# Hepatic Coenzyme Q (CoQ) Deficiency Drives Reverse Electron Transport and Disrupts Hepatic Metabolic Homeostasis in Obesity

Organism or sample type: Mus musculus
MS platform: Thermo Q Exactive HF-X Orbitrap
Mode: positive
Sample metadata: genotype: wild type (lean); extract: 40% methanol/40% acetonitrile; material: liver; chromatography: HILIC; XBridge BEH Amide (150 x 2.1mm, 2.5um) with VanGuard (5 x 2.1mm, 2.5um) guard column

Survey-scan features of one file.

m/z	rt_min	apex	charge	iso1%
162.113	6.43	8.2e7	1	8
184.095	6.43	2.0e6	1	7
163.110	6.43	3.4e5	1	9
104.108	6.45	3.2e5	-	-
179.035	6.49	1.3e6	1	4
131.962	6.51	3.6e5	-	-
144.102	6.56	3.3e5	-	-
118.087	6.58	1.0e7	1	0
100.076	6.58	1.6e6	1	5
87.045	6.58	7.4e5	1	4
119.090	6.58	5.6e5	1	7
129.066	6.58	2.6e5	-	-
132.102	6.67	7.8e5	1	7
173.079	6.69	2.2e6	1	6
160.108	6.71	2.8e5	-	-
176.103	6.71	2.7e5	1	7
90.056	6.75	2.9e6	1	3
132.066	6.75	1.4e6	1	5
217.130	6.77	7.6e5	1	9
207.088	6.77	3.4e5	1	10
151.097	6.80	1.5e6	-	-
88.076	6.80	5.0e5	-	-
241.030	6.82	3.9e5	1	6
362.217	6.82	2.7e5	1	20
122.082	6.86	8.2e5	1	5
360.150	6.86	4.1e5	1	14
137.108	6.86	2.8e5	-	-
365.106	6.88	7.0e6	1	13
381.080	6.88	1.2e6	1	14
76.040	6.92	1.2e6	1	2
406.132	6.92	3.7e5	1	16
146.980	6.96	1.1e7	-	-
186.009	6.98	1.4e6	1	6
123.965	6.98	8.2e5	-	-
302.087	6.98	4.9e5	1	13
235.913	7.00	1.4e6	-	-
104.071	7.00	1.3e6	1	4
145.986	7.00	1.0e6	-	-
87.045	7.00	5.3e5	1	3
86.061	7.00	2.8e5	-	-
147.984	7.03	5.0e5	-	-
283.084	7.05	1.4e6	1	9
244.075	7.05	4.7e5	1	10
261.102	7.05	3.9e5	1	10
220.106	7.05	3.6e5	-	-
299.058	7.05	3.5e5	1	9
302.160	7.07	3.1e5	1	15
134.081	7.11	3.2e5	-	-
237.911	7.11	2.9e5	-	-
175.083	7.14	7.1e5	1	5
120.066	7.14	7.1e5	-	-
146.118	7.18	1.1e7	1	7
318.191	7.18	2.9e5	1	17
337.109	7.26	3.4e5	1	12
130.050	7.29	3.0e7	1	0
147.077	7.29	2.9e7	1	0
169.059	7.29	1.1e7	1	5
84.045	7.29	4.0e6	1	4
151.048	7.29	2.7e6	1	6
152.032	7.29	2.3e6	1	5
191.040	7.29	1.8e6	1	5
131.053	7.29	1.7e6	1	3
148.080	7.29	1.7e6	1	2
185.032	7.29	9.9e5	1	7
315.127	7.29	3.5e5	1	11
226.050	7.29	2.6e5	1	9
359.091	7.31	5.5e5	1	9
527.143	7.31	4.9e5	1	15
101.071	7.31	4.0e5	1	5
144.982	7.33	2.4e7	-	-
103.956	7.33	5.4e6	1	2
233.915	7.33	1.5e6	-	-
131.962	7.33	5.6e5	-	-
133.960	7.33	2.8e5	-	-
118.087	7.38	4.2e5	1	6
88.076	7.38	4.0e5	-	-
296.066	7.42	1.8e6	1	8
448.143	7.42	7.4e5	1	15
259.107	7.46	2.9e5	-	-
258.110	7.48	8.5e7	1	9
280.092	7.48	1.7e7	1	8
537.195	7.48	1.2e7	1	15
160.133	7.48	8.1e6	1	8
104.108	7.48	6.9e6	1	5
304.175	7.48	6.0e6	1	14
515.213	7.48	1.1e6	1	17
794.298	7.48	9.5e5	1	27
553.169	7.48	4.8e5	1	14
221.019	7.48	4.8e5	1	6
184.074	7.48	3.5e5	-	-
320.032	7.48	2.7e5	-	-
189.124	7.53	7.1e5	1	8
106.050	7.64	4.5e5	1	3
198.124	7.64	3.1e5	1	8
280.092	7.75	1.3e6	1	8
216.063	7.77	3.9e6	1	5
238.045	7.77	1.6e6	1	4
198.053	7.77	1.4e6	1	5
260.027	7.77	4.9e5	1	5
385.129	7.80	3.3e6	1	12
212.053	7.82	6.4e5	1	6
190.071	7.82	3.3e5	1	9
248.113	7.89	2.2e6	1	10
184.980	7.91	2.9e5	-	-
162.998	7.91	2.7e5	-	-
203.053	7.93	1.3e6	1	6
334.186	7.93	1.2e6	1	16
198.085	7.99	3.5e5	1	7
176.103	8.01	3.6e5	1	7
159.077	8.01	3.2e5	1	6
332.170	8.01	2.9e5	1	13
133.061	8.06	2.8e5	-	-
290.160	8.13	7.6e6	1	15
128.954	8.20	9.3e5	-	-
239.149	8.26	5.6e6	-	-
262.129	8.26	5.4e5	-	-
214.006	8.26	2.8e5	-	-
148.061	8.29	1.1e7	1	5
276.144	8.29	9.7e6	1	12
130.050	8.29	4.2e6	1	6
84.045	8.29	1.4e6	1	4
192.024	8.29	7.4e5	1	5
102.055	8.29	5.9e5	-	-
227.034	8.29	2.6e5	-	-
89.060	8.31	6.0e5	-	-
176.067	8.31	4.3e5	-	-
666.132	8.31	2.6e5	-	-
133.086	8.33	6.2e5	-	-
290.135	8.33	5.0e5	1	14
334.186	8.35	6.3e5	1	15
170.093	8.44	3.7e5	1	7
222.080	8.44	2.9e5	-	-
262.982	8.46	3.1e5	1	7
306.155	8.50	2.5e6	1	14
180.979	8.50	5.4e5	-	-
162.076	8.55	9.5e5	1	7
144.066	8.55	2.7e5	-	-
200.023	8.57	7.6e5	-	-
261.145	8.59	1.3e7	1	12
134.045	8.59	5.6e5	1	5
350.181	8.66	7.1e5	1	16
158.013	8.80	1.0e6	-	-
205.082	8.88	3.9e5	-	-
349.074	8.90	1.0e6	1	12
370.052	8.90	9.3e5	1	11
392.034	8.90	3.1e5	1	9
348.070	8.98	9.8e6	-	-
156.077	8.98	6.1e5	1	7
345.035	8.98	5.3e5	-	-
136.062	8.98	3.7e5	1	6
251.995	8.98	3.1e5	-	-
367.017	8.98	2.5e5	-	-
173.021	9.00	9.8e6	1	3
98.985	9.00	6.1e6	-	-
306.075	9.00	3.1e6	1	11
195.003	9.00	2.6e6	1	3
177.033	9.00	2.6e6	1	5
306.130	9.00	1.4e6	1	11
426.048	9.00	8.3e5	1	9
130.050	9.00	6.8e5	1	5
147.077	9.00	5.3e5	1	8
216.985	9.00	3.9e5	-	-
323.102	9.00	3.2e5	-	-
122.082	9.02	9.0e5	-	-
88.076	9.02	6.5e5	-	-
345.084	9.02	4.2e5	1	11
225.208	9.02	3.7e5	-	-
332.562	9.06	1.5e6	1	4
686.099	9.06	4.9e5	1	22
664.117	9.09	7.2e6	1	23
333.140	9.09	3.7e6	1	13
123.056	9.09	2.4e6	1	6
276.119	9.09	1.0e6	-	-
379.085	9.09	2.9e5	-	-
374.129	9.09	2.8e5	-	-
200.068	9.09	2.5e5	-	-
608.089	9.11	2.6e6	1	17
353.113	9.11	9.2e5	-	-
204.087	9.11	7.4e5	-	-
630.071	9.11	4.1e5	1	18
138.055	9.11	3.1e5	-	-
186.076	9.11	2.5e5	-	-
335.074	9.15	3.1e5	-	-
325.043	9.20	2.4e6	1	9
347.025	9.20	4.9e5	1	10
97.029	9.20	4.8e5	-	-
213.016	9.20	2.8e5	-	-
170.058	9.22	4.6e5	1	3
212.043	9.25	5.8e5	-	-
128.954	9.25	4.7e5	-	-
489.115	9.27	6.4e5	1	14
349.054	9.30	1.5e6	1	9
137.046	9.30	1.2e6	1	5
371.036	9.30	3.6e5	1	9
405.010	9.34	1.2e6	1	9
584.089	9.34	9.5e5	1	16
447.068	9.34	5.4e5	-	-
324.059	9.34	3.3e5	-	-
589.045	9.34	3.2e5	-	-
567.063	9.34	2.5e5	1	15
142.948	9.46	2.7e5	-	-
109.029	9.50	6.9e5	-	-
283.019	9.50	3.5e5	1	6
243.027	9.50	2.9e5	-	-
277.139	9.55	4.6e5	1	12
142.027	9.57	1.0e6	-	-
164.008	9.57	2.8e5	-	-
194.058	9.64	6.9e5	1	6
364.065	9.71	4.9e5	1	9
219.006	9.74	1.2e6	1	7
237.016	9.74	6.4e5	1	7
273.037	9.74	5.8e5	1	8
313.030	9.74	3.7e5	-	-
243.027	9.76	8.4e5	1	6
261.037	9.76	5.0e5	1	7
229.088	9.78	7.1e5	2	15
457.169	9.78	5.7e5	1	18
283.019	9.78	2.9e5	-	-
239.002	9.81	3.1e5	-	-
260.049	9.85	3.2e5	2	20
674.073	9.89	4.1e6	1	22
428.037	9.89	1.6e6	1	11
613.160	9.89	1.2e6	1	27
210.089	9.89	3.9e5	1	7
144.982	9.91	4.3e7	1	5
103.956	9.91	1.1e7	1	2
121.966	9.91	2.8e6	1	2
186.009	9.91	1.5e6	1	8
131.962	9.91	1.2e6	1	3
696.056	9.91	4.9e5	1	25
254.071	9.91	4.4e5	1	17
145.979	9.91	3.0e5	-	-
669.079	9.96	2.9e5	1	38
184.074	10.03	4.6e7	1	6
206.055	10.03	3.3e6	1	6
367.139	10.03	8.8e5	1	10
286.087	10.03	4.6e5	1	7
237.911	10.03	2.5e5	-	-
262.051	10.05	3.9e6	-	-
261.037	10.07	1.1e6	-	-
243.027	10.07	1.1e6	1	6
98.985	10.07	5.9e5	-	-
207.005	10.07	4.9e5	1	5
127.039	10.09	1.4e6	1	6
235.913	10.09	1.2e6	1	5
225.016	10.09	1.0e6	1	7
283.019	10.09	7.8e5	1	8
278.064	10.09	3.8e5	1	8
233.915	10.13	1.4e6	-	-
233.150	10.41	3.1e5	1	8
137.108	10.47	2.8e5	-	-
173.079	10.88	1.1e6	-	-
399.145	10.98	7.3e5	1	15
128.954	11.13	8.5e5	-	-
203.150	12.11	5.9e5	-	-
133.086	12.46	5.8e5	-	-
151.097	12.49	1.6e6	-	-
158.013	12.56	9.5e5	-	-
242.642	12.56	5.0e5	2	24
133.097	12.71	2.0e6	1	5
116.071	12.73	2.4e6	1	5
115.087	12.73	9.8e5	1	5
133.086	12.78	4.9e5	-	-
114.092	12.85	3.5e6	-	-
156.077	12.85	3.4e6	1	6
88.076	12.85	7.6e5	-	-
110.072	12.85	7.1e5	1	5
74.097	12.85	3.2e5	-	-
100.113	12.87	4.3e5	-	-
175.119	12.95	3.2e6	1	6
149.023	12.95	6.5e5	-	-
100.113	12.95	4.4e5	-	-
115.095	12.95	2.5e5	-	-
116.071	13.06	7.7e5	-	-
133.086	13.08	5.4e5	-	-
74.097	13.08	3.4e5	-	-
121.966	13.15	6.0e5	-	-
246.181	13.22	1.0e7	1	12
114.092	13.36	3.5e6	-	-
100.113	13.39	4.3e5	-	-
145.986	13.39	3.9e5	-	-
128.954	13.43	6.7e5	-	-
74.097	13.46	2.9e5	-	-
144.102	13.55	3.4e5	1	7
156.077	13.57	2.4e6	-	-
161.129	13.57	8.7e5	1	7
110.072	13.59	5.2e5	-	-
74.097	13.62	3.1e5	-	-
147.113	13.65	4.6e6	1	7
140.002	13.65	3.6e6	-	-
130.087	13.65	3.1e6	1	7
84.081	13.65	6.8e5	1	5
100.113	13.65	4.5e5	-	-
129.103	13.65	3.0e5	1	7
144.982	13.67	9.1e6	-	-
146.980	13.67	4.1e6	-	-
121.967	13.67	8.1e5	-	-
88.076	13.67	7.2e5	-	-
169.095	13.70	3.9e5	-	-
114.092	13.72	3.5e6	-	-
74.097	13.72	3.1e5	-	-
123.965	13.74	3.7e5	-	-
144.982	13.76	9.1e6	-	-
100.113	13.79	4.2e5	-	-
146.981	13.86	4.1e6	-	-
145.986	13.88	4.1e5	-	-
191.139	13.88	2.9e5	1	9
121.967	13.98	8.2e5	-	-
292.202	14.04	4.7e5	1	15
123.965	14.07	4.0e5	-	-
97.992	14.12	3.2e5	-	-
122.082	14.42	7.9e5	-	-
137.108	14.55	2.6e5	-	-
133.086	14.84	5.4e5	-	-
189.160	15.05	7.0e5	1	10
173.079	15.08	5.7e5	-	-
100.113	15.08	4.3e5	-	-
158.013	15.17	1.3e6	-	-
88.076	15.22	6.5e5	-	-
121.967	15.22	6.4e5	-	-
74.097	15.29	3.0e5	-	-
144.982	15.33	7.4e6	-	-
114.092	15.33	3.4e6	-	-
146.980	15.33	3.2e6	-	-
122.082	15.33	8.7e5	-	-
189.160	15.33	7.0e5	-	-
100.113	15.33	4.0e5	-	-
97.992	15.35	4.5e5	-	-
156.077	15.38	6.0e5	-	-
158.013	15.42	2.1e6	-	-
121.967	15.42	6.6e5	-	-
89.060	15.42	5.6e5	-	-
140.002	15.45	1.1e7	1	4
181.029	15.45	3.5e6	1	6
98.976	15.45	2.4e6	1	2
144.982	15.47	8.6e6	-	-
146.980	15.47	3.9e6	-	-
200.023	15.47	1.8e6	1	6
122.082	15.47	9.5e5	-	-
180.979	15.47	5.2e5	-	-
158.997	15.47	4.5e5	1	6
121.967	15.50	7.2e5	-	-
177.007	15.50	3.1e5	-	-
218.034	15.50	2.8e5	-	-
161.129	15.52	1.3e6	1	8
88.076	15.55	8.2e5	-	-
74.097	15.55	3.6e5	-	-
130.087	15.55	2.7e5	1	7
114.092	15.78	4.5e6	-	-
88.076	15.78	8.5e5	-	-
114.092	15.92	4.5e6	1	7
100.113	15.92	5.0e5	-	-
74.097	15.92	3.5e5	-	-
88.076	15.99	8.8e5	-	-
281.048	16.06	4.4e5	1	7
239.002	16.09	1.8e6	-	-
114.092	16.14	4.8e6	1	7
252.163	16.61	3.8e5	2	25
140.002	17.00	4.6e6	-	-
144.982	17.00	4.4e6	-	-
146.981	17.02	2.0e6	-	-
128.954	17.28	3.5e5	-	-
123.056	17.30	2.7e5	-	-
74.097	17.43	3.1e5	-	-
74.097	17.57	3.2e5	-	-
114.092	17.59	4.3e6	-	-
88.076	17.59	8.5e5	-	-
371.316	17.80	2.6e5	1	25
88.076	17.91	7.7e5	-	-
74.097	17.91	2.8e5	-	-
100.113	18.00	4.4e5	-	-
74.097	18.03	2.6e5	-	-
137.108	18.05	3.2e5	-	-
144.982	19.01	6.8e6	1	5
173.079	19.01	1.6e6	1	6
186.009	19.01	1.0e6	-	-
237.911	19.01	2.6e5	-	-
233.915	19.03	1.3e6	1	8
188.007	19.03	4.4e5	-	-
254.071	19.05	2.5e5	-	-
274.941	19.08	3.6e5	1	9
121.967	19.12	6.8e5	-	-
179.035	19.24	2.8e5	1	5
130.159	19.51	3.9e5	1	9
178.123	20.30	1.3e6	1	11
129.103	21.48	3.5e5	1	6
267.968	21.74	4.4e5	1	6
179.035	21.76	3.2e6	1	4
297.202	21.76	5.1e5	1	12
253.176	21.76	2.5e5	-	-
